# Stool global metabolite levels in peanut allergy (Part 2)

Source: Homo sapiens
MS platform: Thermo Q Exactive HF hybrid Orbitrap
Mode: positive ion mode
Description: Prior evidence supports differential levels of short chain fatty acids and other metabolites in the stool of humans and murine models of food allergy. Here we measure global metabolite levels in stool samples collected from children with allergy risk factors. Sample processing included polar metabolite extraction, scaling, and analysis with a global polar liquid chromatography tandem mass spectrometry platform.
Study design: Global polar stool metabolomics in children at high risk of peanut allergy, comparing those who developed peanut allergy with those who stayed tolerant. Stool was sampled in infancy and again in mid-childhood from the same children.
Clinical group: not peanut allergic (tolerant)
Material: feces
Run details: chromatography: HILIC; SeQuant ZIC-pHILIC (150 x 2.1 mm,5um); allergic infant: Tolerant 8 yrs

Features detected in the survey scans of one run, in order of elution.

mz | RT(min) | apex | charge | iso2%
160.0974 | 12.53 | 2.6e5 | - | -
241.1195 | 12.53 | 1.8e5 | - | -
148.0721 | 12.54 | 8.2e5 | - | -
365.1065 | 12.54 | 8.1e5 | 1 | -
204.0983 | 12.54 | 5.6e5 | - | -
163.0507 | 12.54 | 3.7e5 | - | -
167.9900 | 12.54 | 3.3e5 | - | -
140.0348 | 12.54 | 2.8e5 | - | -
168.0698 | 12.54 | 2.7e5 | - | -
241.1171 | 12.54 | 1.8e5 | - | -
80.0376 | 12.54 | 1.7e5 | - | -
434.2225 | 12.54 | 1.5e5 | - | -
233.1146 | 12.57 | 1.9e5 | - | -
244.1666 | 12.59 | 4.8e5 | - | -
224.1139 | 12.59 | 1.6e5 | - | -
189.1602 | 12.59 | 1.5e5 | - | -
135.0849 | 12.59 | 1.4e5 | - | -
187.1446 | 12.61 | 3.8e5 | - | -
130.0869 | 12.61 | 1.7e5 | - | -
203.1765 | 12.61 | 1.6e5 | - | -
258.1436 | 12.61 | 1.5e5 | - | -
244.1648 | 12.64 | 5.5e5 | - | -
127.0689 | 12.64 | 3.8e5 | - | -
148.0974 | 12.64 | 2.8e5 | - | -
316.1568 | 12.64 | 1.9e5 | 1 | -
258.1462 | 12.64 | 1.8e5 | - | -
98.0605 | 12.64 | 1.8e5 | - | -
146.9809 | 12.64 | 1.4e5 | - | -
156.1387 | 12.64 | 1.4e5 | - | -
175.0717 | 12.66 | 1.8e5 | - | -
101.0605 | 12.66 | 1.6e5 | - | -
130.0506 | 12.66 | 1.6e5 | - | -
147.0769 | 12.66 | 1.4e5 | - | -
266.1043 | 12.66 | 1.4e5 | - | -
167.9911 | 12.66 | 1.4e5 | - | -
98.0609 | 12.68 | 1.8e5 | - | -
102.1285 | 12.68 | 1.4e5 | - | -
97.9921 | 12.73 | 1.6e5 | - | -
162.0765 | 12.75 | 5.5e5 | 1 | 11
191.1393 | 12.75 | 3.4e5 | 1 | 7
173.2059 | 12.75 | 2.4e5 | - | -
234.0421 | 12.75 | 1.6e5 | - | -
263.1615 | 12.77 | 1.6e5 | - | -
234.0444 | 12.77 | 1.5e5 | - | -
173.1234 | 12.79 | 2.2e5 | - | -
130.0869 | 12.81 | 1.4e5 | - | -
156.1389 | 12.83 | 3.3e5 | 1 | -
174.1627 | 12.83 | 2.0e5 | - | -
213.0991 | 12.83 | 1.9e5 | - | -
353.1071 | 12.85 | 2.3e5 | 1 | -
173.2071 | 12.88 | 2.4e5 | 2 | -
353.1038 | 12.92 | 1.9e5 | - | -
413.1230 | 12.92 | 1.9e5 | 1 | -
170.1656 | 12.94 | 5.2e5 | - | -
409.1668 | 12.94 | 2.3e5 | 1 | -
413.1188 | 12.94 | 1.9e5 | 1 | -
88.0764 | 12.94 | 1.7e5 | - | -
360.1518 | 12.94 | 1.5e5 | - | -
148.0973 | 12.94 | 1.4e5 | - | -
173.1244 | 13.00 | 1.8e5 | - | -
262.1525 | 13.00 | 1.4e5 | - | -
120.0661 | 13.02 | 8.2e5 | 1 | -
144.9827 | 13.02 | 5.2e5 | - | -
106.0869 | 13.02 | 2.7e5 | - | -
134.0817 | 13.02 | 1.9e5 | - | -
262.1498 | 13.02 | 1.6e5 | - | -
146.1545 | 13.05 | 1.9e5 | - | -
145.1342 | 13.05 | 1.4e5 | - | -
351.1779 | 13.07 | 3.0e5 | 1 | -
80.0633 | 13.07 | 1.8e5 | - | -
148.0974 | 13.07 | 1.6e5 | - | -
375.1742 | 13.07 | 1.4e5 | 1 | -
301.1493 | 13.09 | 1.8e5 | 1 | -
329.1716 | 13.11 | 5.2e5 | 1 | -
351.1746 | 13.11 | 3.0e5 | 1 | -
259.1664 | 13.11 | 1.8e5 | 1 | -
259.1642 | 13.11 | 1.7e5 | 1 | -
204.1352 | 13.11 | 1.4e5 | - | -
329.1695 | 13.13 | 4.2e5 | 1 | -
213.0989 | 13.13 | 2.0e5 | - | -
301.1520 | 13.13 | 1.9e5 | 1 | -
274.2134 | 13.15 | 4.1e5 | - | -
278.1259 | 13.15 | 3.6e5 | 1 | -
274.2117 | 13.20 | 4.9e5 | 1 | -
278.1237 | 13.20 | 3.2e5 | 1 | -
74.0608 | 13.22 | 1.8e5 | - | -
178.9933 | 13.24 | 2.2e5 | - | -
232.1412 | 13.26 | 4.3e5 | 1 | -
161.0925 | 13.26 | 1.5e5 | - | -
232.1397 | 13.28 | 3.1e5 | 1 | -
148.0973 | 13.28 | 1.8e5 | - | -
126.0919 | 13.30 | 4.2e5 | 1 | -
275.1589 | 13.30 | 1.8e5 | - | -
161.1661 | 13.30 | 1.7e5 | - | -
145.1057 | 13.30 | 1.4e5 | - | -
275.1614 | 13.32 | 1.5e5 | - | -
143.1185 | 13.34 | 1.8e5 | - | -
84.0815 | 13.36 | 7.4e5 | 1 | -
123.0408 | 13.36 | 7.0e5 | - | -
80.0374 | 13.38 | 2.1e5 | - | -
